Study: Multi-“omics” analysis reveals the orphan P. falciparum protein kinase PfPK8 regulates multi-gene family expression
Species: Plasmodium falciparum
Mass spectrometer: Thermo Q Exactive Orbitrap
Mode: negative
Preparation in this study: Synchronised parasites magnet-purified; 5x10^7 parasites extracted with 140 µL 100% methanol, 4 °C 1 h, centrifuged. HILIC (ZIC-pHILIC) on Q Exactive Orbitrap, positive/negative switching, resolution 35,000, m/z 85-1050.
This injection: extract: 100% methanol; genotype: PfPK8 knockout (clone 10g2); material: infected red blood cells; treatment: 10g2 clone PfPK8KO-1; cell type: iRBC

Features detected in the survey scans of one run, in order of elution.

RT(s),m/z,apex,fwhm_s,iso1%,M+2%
1072,116.929,8.8e4,55,-,-
1072,474.196,7.4e4,13,20,-
1073,176.935,7.8e4,100,-,-
1074,112.977,2.0e5,7,-,-
1074,304.079,1.7e5,12,16,-
1074,560.037,5.6e4,15,29,-
1075,230.530,6.7e4,16,24,-
1075,174.947,5.3e4,118,-,-
1076,462.067,2.7e5,14,20,4
1076,402.047,7.0e4,13,-,-
1077,88.988,1.2e5,6,-,-
1078,484.049,5.0e4,12,-,-
1082,112.994,2.2e5,12,-,-
1084,216.929,1.1e5,116,-,-
1084,260.125,1.0e5,13,-,-
1085,91.022,6.4e4,125,-,-
1086,520.056,9.7e4,11,20,8
1086,277.141,8.3e4,46,-,-
1087,542.041,6.2e4,10,-,-
1087,112.999,5.3e4,14,-,-
1087,294.180,5.0e4,325,-,-
1088,444.070,9.8e4,11,22,-
1089,89.024,2.1e5,6,-,-
1089,112.977,2.0e5,11,-,-
1089,238.901,6.3e4,118,-,-
1090,180.952,6.8e4,159,-,-
1091,464.098,1.5e5,12,20,-
1092,302.147,1.4e5,12,15,-
1093,89.024,2.2e5,9,-,-
1095,274.141,1.5e5,11,13,-
1096,112.977,1.9e5,16,-,-
1097,112.996,1.1e5,7,-,-
1098,390.116,1.1e5,14,20,-
1100,304.061,6.2e4,15,-,-
1100,98.967,5.3e4,5,-,-
1102,418.952,7.7e4,12,-,-
1102,342.961,7.6e4,11,-,-
1103,320.978,4.0e5,11,8,-
1103,112.994,1.2e5,12,-,-
1103,376.100,8.0e4,14,20,-
1105,504.159,1.1e5,13,30,-
1106,98.967,5.2e4,5,-,-
1108,89.024,1.9e5,5,4,-
1108,112.992,1.4e5,49,-,-
1111,89.024,2.0e5,10,-,-
1112,174.918,5.0e4,189,-,-
1113,88.988,8.5e4,16,-,-
1113,447.137,8.2e4,11,18,-
1113,136.962,8.1e4,207,-,-
1113,579.027,7.4e4,13,21,-
1114,112.977,1.8e5,14,-,-
1114,98.967,5.7e4,23,-,-
1119,118.951,1.1e5,211,-,-
1119,302.065,5.5e4,11,-,-
1123,112.994,2.2e5,17,-,-
1126,373.209,5.4e4,13,-,-
1128,450.083,5.6e4,11,-,-
1130,89.024,1.9e5,14,-,-
1130,112.979,1.3e5,11,-,-
1133,98.967,6.3e4,6,-,-
1135,640.379,1.3e5,26,39,11
1135,112.996,7.3e4,11,-,-
1140,112.994,1.8e5,4,-,-
1141,112.974,1.0e5,4,-,-
1148,112.977,2.1e5,5,-,-
1148,89.024,2.0e5,11,-,-
1153,100.986,2.9e5,111,-,-
1153,158.944,1.0e5,200,-,-
1154,158.935,1.0e5,287,-,-
1156,112.977,1.8e5,21,-,-
1163,112.994,1.7e5,9,-,-
1163,112.975,1.3e5,5,-,-
1170,112.994,1.2e5,12,-,-
1171,320.062,1.6e5,13,12,-
1174,160.949,8.5e4,301,-,-
1175,90.971,1.1e5,124,-,-
1176,213.161,1.2e5,212,-,-
1177,369.251,8.0e4,207,-,-
1177,169.098,6.6e4,287,-,-
1179,489.304,1.0e5,140,-,-
1179,741.501,8.6e4,196,-,-
1180,112.973,6.0e4,8,-,-
1182,452.332,3.3e5,174,18,2
1182,487.306,3.0e5,125,30,-
1182,111.020,2.7e5,72,-,-
1182,112.977,1.9e5,4,-,-
1182,399.250,1.1e5,189,-,-
1182,713.474,9.4e4,136,-,-
1182,679.504,5.3e4,202,24,-
1183,89.024,2.3e5,37,-,-
1183,143.083,1.3e5,338,-,-
1184,100.986,3.0e5,89,-,-
1185,739.498,3.9e5,295,-,-
1185,112.994,1.6e5,4,-,-
1186,226.165,8.6e4,306,-,-
1187,241.156,1.4e5,206,-,-
1189,116.960,1.4e5,359,-,-
1189,112.979,1.3e5,10,-,-
1192,112.999,5.3e4,11,-,-
1194,112.995,1.1e5,8,-,-
1196,193.072,5.2e4,380,-,-
1198,740.499,2.5e5,214,-,-
1200,112.992,1.2e5,11,-,-
1201,281.108,3.7e5,39,13,-
1201,263.097,2.2e5,35,14,3
1201,303.091,8.6e4,28,18,-
1205,89.024,2.0e5,19,-,-
1205,473.312,5.4e4,171,-,-
1206,188.939,8.4e4,134,-,-
1206,224.916,5.0e4,180,-,-
1208,112.977,2.1e5,11,-,-
1208,122.968,1.3e5,249,-,-
1210,138.942,5.1e4,176,-,-
1211,112.979,1.2e5,4,-,-
1211,112.973,8.1e4,4,-,-
1213,89.024,2.0e5,6,-,-
1213,204.913,8.0e4,179,-,-
1215,112.994,1.8e5,12,-,-
1215,372.222,5.3e4,205,-,-
1217,112.972,5.0e4,7,-,-
1219,144.067,1.1e5,596,-,-
1222,89.024,1.9e5,10,6,-
1222,112.994,1.6e5,10,-,-
1223,98.967,5.3e4,19,-,-
1229,112.977,1.6e5,7,-,-
1230,699.477,4.9e4,167,-,-
1231,184.968,8.0e4,260,-,-
1232,112.973,7.8e4,11,-,-
1232,140.978,7.0e4,271,-,-
1233,112.994,1.9e5,5,-,-
1234,89.024,2.0e5,9,-,-
1240,89.024,2.1e5,12,-,-
1241,196.976,7.2e4,13,-,-
1250,112.973,5.3e4,9,-,-
1253,112.996,9.6e4,11,-,-
1254,89.024,2.0e5,8,-,-
1255,112.977,1.6e5,14,-,-
1256,112.992,1.1e5,12,-,-
1260,112.993,1.7e5,11,-,-
1263,112.998,9.0e4,16,-,-
1264,239.102,1.0e5,32,-,-
1264,427.108,5.8e4,31,-,-
1267,417.236,6.4e4,12,24,-
1268,89.024,2.2e5,16,-,-
1270,405.126,9.1e4,29,-,-
1271,112.994,1.8e5,30,-,-
1271,308.155,1.3e5,31,16,-
1271,329.136,5.6e4,29,-,-
1274,112.996,9.8e4,9,-,-
1276,238.891,2.4e5,13,-,-
1276,201.136,1.5e5,14,9,-
1279,89.024,2.2e5,5,-,-
1285,89.024,2.3e5,18,-,-
1285,112.977,1.9e5,4,-,-
1285,112.997,9.3e4,10,-,-
1287,98.967,5.1e4,14,-,-
1289,249.146,3.7e5,12,13,-
1289,128.072,1.3e5,12,9,-
1289,187.145,1.2e5,10,11,-
1293,111.020,2.8e5,67,-,-
1294,112.999,5.3e4,8,-,-
1302,140.966,1.5e5,228,-,-
1304,156.944,1.5e5,171,-,-
1305,111.020,2.5e5,9,-,-
1309,222.915,6.3e4,161,-,-
1312,89.024,2.4e5,17,-,-
1312,112.977,1.8e5,12,-,-
1312,112.996,1.1e5,8,-,-
1315,90.971,1.7e5,87,-,-
1316,112.992,1.4e5,8,-,-
1319,131.083,1.8e5,14,5,-
1320,112.978,1.4e5,5,-,-
1320,189.073,1.1e5,12,20,-
1329,89.024,2.5e5,7,-,-
1329,136.949,1.0e5,289,-,-
1329,176.942,8.1e4,173,-,-
1330,96.970,4.9e5,11,-,-
1330,112.972,6.0e4,10,-,-
1330,192.919,5.0e4,168,-,-
1331,112.994,2.0e5,22,-,-
1334,112.979,1.3e5,18,-,-
1335,96.960,3.0e5,12,-,-
1336,148.962,6.8e4,78,-,-
1338,96.970,4.6e5,6,-,-
1339,112.997,6.5e4,8,-,-
1340,152.927,7.4e4,297,-,-
1340,112.999,5.2e4,4,-,-
1345,132.984,5.9e4,79,-,-
1346,180.959,7.4e4,160,-,-
1348,112.975,1.3e5,11,-,-
1350,96.970,5.0e5,16,-,-
1355,89.024,2.8e5,27,-,-
1355,243.082,1.1e5,25,-,-
1357,112.992,1.5e5,19,-,-
1358,203.089,3.7e5,22,16,-
1358,96.960,3.4e5,21,-,-
1358,111.020,2.9e5,54,-,-
1358,164.035,1.9e5,26,-,-
1358,515.328,7.6e4,26,-,-
1358,489.303,7.3e4,20,21,-
